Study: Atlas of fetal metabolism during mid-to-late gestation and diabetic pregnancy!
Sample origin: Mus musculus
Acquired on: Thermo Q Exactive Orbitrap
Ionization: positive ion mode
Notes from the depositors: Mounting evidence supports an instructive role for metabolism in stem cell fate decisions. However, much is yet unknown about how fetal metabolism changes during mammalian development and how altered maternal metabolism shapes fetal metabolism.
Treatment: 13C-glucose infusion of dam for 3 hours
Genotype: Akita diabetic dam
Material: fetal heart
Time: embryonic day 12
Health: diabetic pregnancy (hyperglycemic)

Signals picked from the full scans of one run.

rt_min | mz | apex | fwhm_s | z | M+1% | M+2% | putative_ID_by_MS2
1.35 | 590.3587 | 1.6e6 | 12 | - | - | - |
1.35 | 509.2779 | 3.7e5 | 34 | - | - | - |
1.41 | 504.3223 | 9.7e7 | 17 | 1 | 31 | 5 |
1.41 | 487.2952 | 2.4e6 | 20 | 1 | 34 | - |
1.41 | 389.2526 | 2.1e6 | 17 | 3 | 70 | - |
1.41 | 637.3015 | 2.0e6 | 17 | 1 | 37 | - |
1.41 | 292.1912 | 1.1e6 | 11 | - | - | - |
1.41 | 290.1881 | 1.1e6 | 11 | - | - | - |
1.41 | 334.4777 | 9.6e5 | 14 | - | - | - |
1.41 | 672.3401 | 9.4e5 | 20 | 1 | 36 | - |
1.41 | 363.2364 | 8.5e5 | 14 | - | - | - |
1.41 | 362.9856 | 8.5e5 | 14 | - | - | - |
1.41 | 973.5843 | 8.3e5 | 14 | 1 | 69 | - |
1.41 | 990.6110 | 7.4e5 | 11 | 1 | 57 | - |
1.41 | 384.5807 | 6.9e5 | 11 | 3 | 74 | - |
1.41 | 350.2056 | 6.4e5 | 11 | 2 | 46 | - |
1.41 | 72.8142 | 5.7e5 | 14 | - | - | - |
1.41 | 540.4245 | 4.9e5 | 22 | - | - | - |
1.41 | 328.1989 | 4.6e5 | 14 | - | - | - |
1.41 | 427.2633 | 3.8e5 | 11 | - | - | - |
1.41 | 491.7943 | 3.2e5 | 14 | - | - | - |
1.45 | 654.3298 | 2.8e7 | 17 | 1 | 37 | 7 |
1.45 | 638.3350 | 1.1e7 | 14 | 1 | 36 | 7 |
1.45 | 294.8601 | 2.2e6 | 17 | 3 | 34 | - |
1.45 | 256.8497 | 2.0e6 | 11 | 3 | 58 | - |
1.45 | 351.2421 | 1.8e6 | 11 | 3 | 64 | - |
1.45 | 72.7027 | 1.6e6 | 14 | - | - | - |
1.45 | 621.3077 | 1.3e6 | 14 | 1 | 41 | - |
1.45 | 801.5500 | 1.3e6 | 11 | 1 | 53 | - |
1.45 | 628.1937 | 1.2e6 | 17 | 1 | 53 | 44 |
1.45 | 526.3596 | 1.1e6 | 17 | 2 | 60 | - |
1.45 | 702.2114 | 1.1e6 | 17 | 1 | 67 | 41 |
1.45 | 434.7789 | 1.0e6 | 17 | 2 | 57 | - |
1.45 | 680.4780 | 7.8e5 | 14 | - | - | - |
1.45 | 776.2300 | 7.1e5 | 14 | 1 | 78 | - |
1.45 | 554.1748 | 7.0e5 | 22 | 1 | 45 | - |
1.45 | 764.5195 | 6.6e5 | 28 | - | - | - |
1.45 | 70.9256 | 6.5e5 | 14 | - | - | - |
1.45 | 724.5259 | 6.0e5 | 28 | - | - | - |
1.45 | 483.6452 | 5.3e5 | 20 | 3 | 92 | - |
1.45 | 445.6347 | 4.9e5 | 11 | 3 | 88 | - |
1.45 | 740.5201 | 4.5e5 | 11 | - | - | - |
1.45 | 850.2481 | 4.2e5 | 11 | - | - | - |
1.45 | 854.5666 | 4.1e5 | 17 | 1 | 87 | - |
1.45 | 336.5664 | 3.8e5 | 17 | - | - | - |
1.45 | 750.5389 | 3.1e5 | 14 | - | - | - |
1.45 | 568.4551 | 2.8e5 | 8 | - | - | - |
1.45 | 463.7816 | 2.7e5 | 14 | - | - | - |
1.50 | 502.3148 | 2.8e7 | 22 | 1 | 31 | - |
1.50 | 768.5666 | 1.1e7 | 22 | 1 | 52 | 15 |
1.50 | 782.5668 | 7.7e6 | 28 | 1 | 49 | - |
1.50 | 918.5743 | 6.8e6 | 16 | 1 | 51 | 19 |
1.50 | 806.5667 | 4.9e6 | 25 | 1 | 42 | - | PC 38:6, C46H80NO8P [M+H]+
1.50 | 485.2882 | 4.9e6 | 19 | 1 | 27 | - |
1.50 | 384.7708 | 3.8e6 | 19 | 2 | 54 | - |
1.50 | 902.5787 | 3.8e6 | 19 | 1 | 55 | 42 |
1.50 | 756.5511 | 1.9e6 | 22 | 1 | 46 | - |
1.50 | 300.1977 | 1.8e6 | 16 | 2 | 30 | - |
1.50 | 441.7863 | 1.6e6 | 17 | 2 | 58 | - |
1.50 | 338.3404 | 1.4e6 | 19 | 1 | 22 | - |
1.50 | 780.5512 | 1.4e6 | 19 | 1 | 49 | - |
1.50 | 834.5975 | 1.3e6 | 22 | 1 | 54 | - |
1.50 | 730.5359 | 1.3e6 | 25 | 1 | 49 | - |
1.50 | 282.3035 | 1.2e6 | 28 | - | - | - |
1.50 | 830.5666 | 1.1e6 | 22 | 1 | 61 | - |
1.50 | 506.2533 | 1.0e6 | 14 | - | - | - |
1.50 | 583.3754 | 1.0e6 | 17 | 2 | 71 | - |
1.50 | 419.3145 | 7.7e5 | 25 | - | - | - | C26H43O4+
1.50 | 522.2466 | 6.8e5 | 22 | - | - | - |
1.50 | 544.3614 | 6.1e5 | 22 | - | - | - |
1.50 | 599.3885 | 5.9e5 | 22 | - | - | - |
1.50 | 379.2467 | 5.8e5 | 22 | - | - | - |
1.50 | 527.3352 | 5.5e5 | 19 | - | - | - |
1.50 | 467.2778 | 5.5e5 | 25 | - | - | - |
1.50 | 704.5193 | 5.3e5 | 25 | - | - | - |
1.50 | 748.5252 | 4.8e5 | 31 | - | - | - |
1.50 | 900.5619 | 4.8e5 | 28 | - | - | - |
1.50 | 102.0630 | 3.9e5 | 11 | - | - | - |
1.50 | 391.2831 | 3.7e5 | 14 | - | - | - |
1.50 | 359.3145 | 3.7e5 | 45 | - | - | - |
1.50 | 434.0312 | 2.6e5 | 14 | - | - | - |
1.50 | 526.4296 | 2.4e5 | 14 | - | - | - |
1.54 | 284.2936 | 1.5e7 | 30 | 1 | 21 | - |
1.54 | 758.5669 | 7.2e6 | 25 | 1 | 47 | - | PC 34:2, C42H80NO8P [M+H]+
1.54 | 760.5822 | 6.8e6 | 25 | 1 | 43 | 14 |
1.54 | 282.2943 | 4.7e6 | 28 | 1 | 16 | - |
1.54 | 310.3093 | 4.4e6 | 25 | 1 | 20 | - |
1.54 | 591.5802 | 4.4e6 | 28 | 1 | 38 | - |
1.54 | 732.5512 | 3.8e6 | 25 | 1 | 48 | - |
1.54 | 808.5816 | 3.5e6 | 22 | 1 | 42 | - |
1.54 | 784.5821 | 3.4e6 | 28 | 1 | 51 | - |
1.54 | 466.1741 | 3.1e6 | 19 | 1 | 22 | - |
1.54 | 810.5976 | 2.9e6 | 25 | 1 | 54 | 28 | PC 38:4, C46H84NO8P [M+H]+
1.54 | 282.3253 | 2.6e6 | 30 | - | - | - |
1.54 | 282.1536 | 2.6e6 | 16 | 1 | 24 | - |
1.54 | 468.1896 | 2.6e6 | 22 | 1 | 26 | - |
1.54 | 734.5666 | 2.5e6 | 28 | 1 | 50 | 20 |
1.54 | 450.3776 | 2.2e6 | 22 | 1 | 25 | - |
1.54 | 282.3433 | 1.6e6 | 25 | 1 | 21 | - |
1.54 | 766.5531 | 1.6e6 | 19 | 1 | 68 | - |
